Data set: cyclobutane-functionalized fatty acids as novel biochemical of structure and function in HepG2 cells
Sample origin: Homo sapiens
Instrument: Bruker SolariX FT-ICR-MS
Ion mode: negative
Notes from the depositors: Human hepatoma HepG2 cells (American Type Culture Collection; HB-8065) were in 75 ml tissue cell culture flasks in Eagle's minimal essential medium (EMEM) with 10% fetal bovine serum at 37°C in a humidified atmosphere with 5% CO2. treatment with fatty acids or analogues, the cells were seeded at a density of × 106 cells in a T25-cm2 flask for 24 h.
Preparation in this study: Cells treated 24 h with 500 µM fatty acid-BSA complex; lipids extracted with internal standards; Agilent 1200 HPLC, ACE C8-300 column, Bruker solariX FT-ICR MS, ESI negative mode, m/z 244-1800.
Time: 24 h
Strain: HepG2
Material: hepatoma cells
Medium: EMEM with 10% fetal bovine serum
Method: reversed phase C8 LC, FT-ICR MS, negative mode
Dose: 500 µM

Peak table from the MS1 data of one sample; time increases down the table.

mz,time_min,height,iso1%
718.523,32.95,1.3e5,-
776.544,32.99,1.4e5,-
981.098,33.01,1.4e5,-
827.082,33.04,1.6e5,-
844.508,33.04,8.6e4,-
649.916,33.05,7.8e4,-
858.655,33.13,8.4e4,-
1163.704,33.16,1.2e5,-
857.651,33.17,1.2e5,-
819.529,33.26,1.1e5,-
806.572,33.29,1.0e5,-
804.542,33.35,1.1e5,-
857.651,33.35,1.0e5,-
459.196,33.41,1.4e5,-
742.522,33.41,1.2e5,-
854.568,33.43,1.4e5,-
267.530,33.44,6.1e4,-
844.509,33.50,9.2e4,-
805.559,33.55,9.8e4,-
671.067,33.58,1.3e5,-
981.098,33.58,1.2e5,-
830.570,33.59,9.9e4,-
749.564,33.61,1.3e5,-
766.520,33.70,1.2e5,-
776.543,33.73,1.0e5,-
819.528,33.80,1.2e5,-
981.096,33.80,1.0e5,-
766.496,33.86,9.0e4,-
806.573,33.89,1.1e5,-
844.509,33.89,9.3e4,-
223.036,33.91,5.5e4,-
267.530,33.94,5.7e4,-
766.520,33.95,8.1e4,-
830.571,34.03,9.5e4,-
819.528,34.13,1.4e5,-
749.564,34.17,1.2e5,-
459.196,34.17,8.5e4,-
748.551,34.28,1.5e5,-
857.651,34.28,1.3e5,-
804.541,34.34,1.2e5,-
766.521,34.34,1.1e5,-
805.560,34.41,9.4e4,-
749.564,34.46,9.9e4,-
742.521,34.49,1.1e5,-
804.541,34.62,8.7e4,-
855.571,34.68,1.2e5,-
267.530,34.73,6.3e4,-
748.551,34.82,9.8e4,-
804.542,34.83,1.0e5,-
806.572,34.86,1.2e5,-
749.564,34.91,1.1e5,-
742.521,34.97,9.4e4,-
748.551,34.98,1.5e5,-
855.571,34.98,1.2e5,-
981.099,35.00,9.5e4,-
805.559,35.07,1.0e5,-
766.520,35.10,1.1e5,-
857.650,35.19,1.4e5,-
794.516,35.20,1.0e5,-
804.558,35.28,1.8e5,-
776.543,35.28,1.0e5,-
855.570,35.28,9.9e4,-
748.551,35.34,1.2e5,-
804.542,35.41,1.2e5,-
806.571,35.49,1.1e5,-
819.527,35.49,1.0e5,-
981.098,35.53,1.2e5,-
669.057,35.59,6.6e4,-
766.520,35.61,1.3e5,-
857.651,35.61,1.2e5,-
671.067,35.65,1.6e5,-
776.544,35.68,1.1e5,-
776.505,35.73,1.0e5,-
718.522,35.85,8.9e4,-
819.528,35.88,1.2e5,-
459.196,35.91,7.0e4,-
267.530,35.94,6.4e4,-
749.564,35.95,9.7e4,-
804.543,36.04,1.3e5,-
981.099,36.07,1.4e5,-
267.531,36.09,4.9e4,-
844.509,36.10,1.2e5,-
855.571,36.13,1.1e5,-
819.528,36.21,1.2e5,-
804.542,36.21,1.0e5,-
742.521,36.27,9.8e4,-
830.573,36.27,7.9e4,-
806.571,36.28,1.1e5,-
830.558,36.28,8.5e4,-
1068.784,36.30,1.3e5,-
749.564,36.33,1.1e5,-
981.098,36.37,1.1e5,-
776.545,36.40,9.5e4,-
819.528,36.47,1.2e5,-
1069.789,36.50,1.0e5,-
748.551,36.55,1.6e5,-
1068.783,36.55,1.2e5,-
857.651,36.56,1.3e5,-
804.542,36.58,1.1e5,-
749.564,36.59,1.2e5,-
806.571,36.62,1.2e5,-
766.520,36.62,1.2e5,-
792.519,36.62,8.1e4,-
858.653,36.65,9.8e4,-
855.571,36.71,1.4e5,-
749.563,36.77,9.1e4,-
459.196,36.77,8.2e4,-
830.558,36.82,9.4e4,-
748.550,36.85,1.0e5,-
844.508,36.86,1.2e5,-
459.196,37.00,9.0e4,-
802.520,37.00,7.4e4,-
793.514,37.01,1.4e5,-
981.097,37.15,1.1e5,-
819.529,37.16,1.3e5,-
804.542,37.18,1.1e5,-
671.067,37.21,1.6e5,-
223.036,37.21,5.6e4,-
748.551,37.22,9.9e4,-
792.520,37.30,1.3e5,-
742.521,37.30,8.5e4,-
740.505,37.33,6.4e4,-
844.508,37.37,1.5e5,-
742.521,37.45,1.1e5,-
819.528,37.55,1.3e5,-
870.523,37.55,1.1e5,-
805.561,37.57,8.9e4,-
1447.895,37.57,8.8e4,-
806.571,37.58,1.3e5,-
766.519,37.68,9.3e4,-
748.551,37.70,1.0e5,-
776.506,37.71,1.1e5,-
830.555,37.71,9.3e4,-
1422.883,37.73,1.5e5,-
459.196,37.74,1.0e5,-
857.651,37.79,1.5e5,-
749.563,37.82,1.3e5,-
1395.865,37.82,1.0e5,-
792.520,37.85,1.2e5,-
855.571,37.86,1.4e5,-
776.543,37.89,1.1e5,-
830.571,37.91,1.0e5,-
258.858,38.04,7.6e4,-
830.556,38.06,1.4e5,-
857.651,38.07,1.4e5,-
1422.883,38.10,1.5e5,-
855.571,38.13,1.1e5,-
870.523,38.13,8.4e4,-
858.655,38.18,1.1e5,-
981.097,38.18,1.0e5,-
804.542,38.21,1.2e5,-
1448.902,38.22,1.1e5,-
766.520,38.22,1.1e5,-
870.523,38.34,1.0e5,-
1369.857,38.39,1.3e5,-
1396.870,38.52,1.8e5,-
748.552,38.54,1.3e5,-
830.557,38.58,9.0e4,-
819.529,38.60,1.1e5,-
742.521,38.63,1.3e5,-
649.062,38.64,6.5e4,-
1395.865,38.70,1.8e5,-
855.570,38.76,1.2e5,-
766.520,38.76,1.1e5,-
1422.885,38.76,1.0e5,-
793.513,38.78,1.4e5,-
981.098,38.78,1.4e5,-
1369.856,38.88,1.6e5,-
828.084,38.97,1.0e5,-
870.523,39.00,1.4e5,-
1370.860,39.00,1.2e5,-
805.559,39.03,8.2e4,-
749.564,39.06,1.2e5,-
981.099,39.06,9.0e4,-
857.651,39.13,1.5e5,-
819.529,39.15,1.5e5,-
649.979,39.18,6.3e4,-
1395.864,39.19,1.4e5,-
749.563,39.22,1.0e5,-
981.097,39.31,1.3e5,-
1370.859,39.36,1.1e5,-
807.573,39.40,9.0e4,-
870.525,39.46,9.4e4,-
459.196,39.48,1.1e5,-
776.507,39.52,1.0e5,-
793.513,39.54,1.3e5,-
1370.863,39.54,1.1e5,-
748.550,39.57,9.5e4,-
804.542,39.69,1.1e5,-
828.081,39.69,7.4e4,-
649.487,39.69,7.2e4,-
855.571,39.70,1.6e5,-
749.563,39.75,1.4e5,-
870.522,39.75,9.2e4,-
258.858,39.75,6.5e4,-
981.097,39.76,1.0e5,-
742.521,39.84,9.9e4,-
819.528,39.88,1.1e5,-
459.196,39.88,6.5e4,-
766.521,39.90,1.1e5,-
805.559,39.96,7.5e4,-
981.097,40.06,1.2e5,-
870.523,40.09,1.3e5,-
258.858,40.12,7.0e4,-
766.521,40.15,1.3e5,-
669.057,40.15,7.9e4,-
1451.912,40.29,1.2e5,-
459.196,40.32,1.1e5,-
1399.886,40.35,1.1e5,-
804.542,40.45,9.1e4,-
1024.759,40.47,1.1e5,-
857.652,40.54,1.3e5,-
776.543,40.56,9.8e4,-
870.523,40.59,8.4e4,-
830.558,40.60,1.1e5,-
749.563,40.62,1.1e5,-
804.543,40.63,1.0e5,-
832.584,40.65,1.2e5,-
845.512,40.68,8.2e4,-
805.559,40.72,9.2e4,-
258.858,40.74,6.9e4,-
804.558,40.79,1.2e5,-
1451.912,40.82,1.2e5,-
870.523,40.87,1.3e5,-
749.563,40.87,1.1e5,-
858.654,40.90,9.5e4,-
459.196,40.90,9.2e4,-
806.571,40.93,1.6e5,-
830.559,41.02,8.6e4,-
459.196,41.05,9.7e4,-
996.733,41.05,8.9e4,-
1451.915,41.06,1.0e5,-
1024.759,41.08,1.4e5,-
804.558,41.11,1.5e5,-
258.858,41.11,6.4e4,-
844.509,41.12,1.5e5,-
749.564,41.15,1.3e5,-
804.542,41.20,8.1e4,-
981.098,41.26,1.3e5,-
742.522,41.29,1.0e5,-
1373.876,41.32,1.4e5,-
855.571,41.32,1.3e5,-
793.514,41.42,9.6e4,-
819.526,41.47,1.0e5,-
766.520,41.56,8.3e4,-
749.563,41.57,1.5e5,-
1024.759,41.59,1.5e5,-
804.557,41.60,1.2e5,-
819.528,41.66,1.1e5,-
766.520,41.68,8.5e4,-
671.067,41.72,1.3e5,-
870.523,41.75,1.3e5,-
807.574,41.80,1.1e5,-
857.651,41.84,1.6e5,-
832.585,41.86,1.1e5,-
793.510,41.99,8.7e4,-
1373.877,42.02,1.4e5,-
766.521,42.05,1.1e5,-
459.196,42.09,1.1e5,-
804.542,42.14,1.1e5,-
870.523,42.16,9.1e4,-
223.036,42.16,6.1e4,-
742.521,42.17,1.1e5,-
749.563,42.23,1.6e5,-
1425.902,42.24,1.2e5,-
1399.890,42.26,1.4e5,-
830.558,42.30,1.3e5,-
981.098,42.32,1.1e5,-
1024.760,42.39,1.4e5,-
747.548,42.39,1.4e5,-
742.522,42.42,9.8e4,-
459.196,42.42,7.1e4,-
649.528,42.54,6.8e4,-
807.575,42.57,1.2e5,-
766.520,42.60,1.3e5,-
805.559,42.63,8.7e4,-
896.538,42.71,8.5e4,-
830.558,42.78,1.2e5,-
857.651,42.80,1.7e5,-
832.584,42.87,1.4e5,-
804.557,42.89,1.3e5,-
749.564,42.89,1.2e5,-
807.574,42.93,1.2e5,-
258.858,42.95,6.0e4,-
828.085,43.01,8.7e4,-
459.196,43.09,1.1e5,-
766.520,43.20,1.2e5,-
749.564,43.21,1.3e5,-
778.531,43.21,1.3e5,-
833.587,43.23,7.1e4,-
830.557,43.27,9.3e4,-
807.574,43.32,1.0e5,-
981.097,43.33,1.3e5,-
459.196,43.33,9.6e4,-
845.542,43.38,1.1e5,-
649.396,43.38,7.6e4,-
804.542,43.47,9.1e4,-
669.057,43.51,9.6e4,-
793.524,43.53,1.2e5,-
1453.932,43.56,1.4e5,-
513.055,43.60,5.2e4,-
766.520,43.62,1.4e5,-
778.531,43.65,1.2e5,-
830.557,43.68,1.0e5,-
749.564,43.69,1.2e5,-
1453.932,43.80,1.3e5,-
747.547,43.84,8.9e4,-
766.521,43.98,1.2e5,-
459.196,44.01,9.1e4,-
828.082,44.05,8.8e4,-
742.521,44.07,8.3e4,-
870.523,44.13,1.2e5,-
830.555,44.13,1.1e5,-
844.509,44.14,1.2e5,-
1428.914,44.17,1.2e5,-
766.520,44.18,1.2e5,-
649.472,44.21,7.1e4,-
804.558,44.23,1.2e5,-
1050.777,44.23,8.0e4,-
747.547,44.30,1.0e5,-
459.196,44.35,9.8e4,-
830.558,44.36,1.2e5,-
870.522,44.38,9.3e4,-
1025.763,44.41,1.6e5,-
766.520,44.44,9.3e4,-
793.524,44.48,1.1e5,-
742.521,44.51,1.1e5,-
896.537,44.53,8.6e4,-
747.547,44.60,1.2e5,-
833.587,44.62,6.1e4,-
751.514,44.63,1.6e5,-
459.196,44.68,1.1e5,-
742.522,44.68,1.0e5,-
844.509,44.80,1.1e5,-
858.656,44.81,1.0e5,-
855.571,44.83,1.6e5,-
742.521,44.92,1.3e5,-
807.574,44.93,1.6e5,-
747.549,44.96,1.0e5,-
805.559,44.98,8.9e4,-
982.099,45.02,8.2e4,-
766.520,45.07,1.0e5,-
768.538,45.07,7.4e4,-
858.655,45.08,1.2e5,-
870.523,45.08,1.0e5,-
832.585,45.10,1.4e5,66
459.196,45.17,8.7e4,-
844.509,45.19,1.6e5,-
830.559,45.19,1.4e5,-
747.547,45.24,8.2e4,-
1428.925,45.27,9.8e4,-
459.196,45.33,7.1e4,-
857.651,45.36,1.5e5,-
981.098,45.44,1.1e5,-
766.520,45.44,8.7e4,-
1025.763,45.44,7.6e4,-
845.545,45.47,8.0e4,-
749.564,45.50,1.4e5,-
459.196,45.53,8.3e4,-
742.520,45.59,9.8e4,-
896.537,45.62,1.0e5,-
223.036,45.71,5.9e4,-
749.563,45.75,8.3e4,-
858.656,45.78,7.7e4,-
981.096,45.81,1.4e5,-
828.083,45.86,7.3e4,-
778.531,45.92,1.2e5,-
649.693,45.92,6.8e4,-
844.509,45.93,1.3e5,-
833.589,45.95,9.5e4,-
870.522,45.96,1.1e5,-
749.564,45.96,1.0e5,-
459.196,46.05,1.1e5,-
1452.931,46.11,1.3e5,55
766.519,46.13,1.2e5,-
223.036,46.26,5.3e4,-
749.563,46.28,1.2e5,-
778.531,46.29,1.3e5,-
981.098,46.32,1.4e5,-
870.523,46.32,9.1e4,-
1402.911,46.34,9.6e4,-
669.056,46.41,8.4e4,-
830.558,46.46,1.0e5,-
749.563,46.46,9.3e4,-
844.509,46.55,1.1e5,-
870.524,46.58,1.5e5,-
1427.916,46.61,1.5e5,-
669.058,46.67,8.2e4,-
459.196,46.76,8.5e4,-
742.522,46.79,1.1e5,-
833.588,46.86,8.2e4,-
1427.919,46.91,9.9e4,-
669.058,46.94,8.3e4,-
649.723,46.95,7.2e4,-
830.559,46.97,1.0e5,-
459.196,47.11,9.0e4,-
804.557,47.13,7.7e4,-
844.510,47.17,1.2e5,-
742.522,47.22,9.6e4,-
766.518,47.31,8.7e4,-
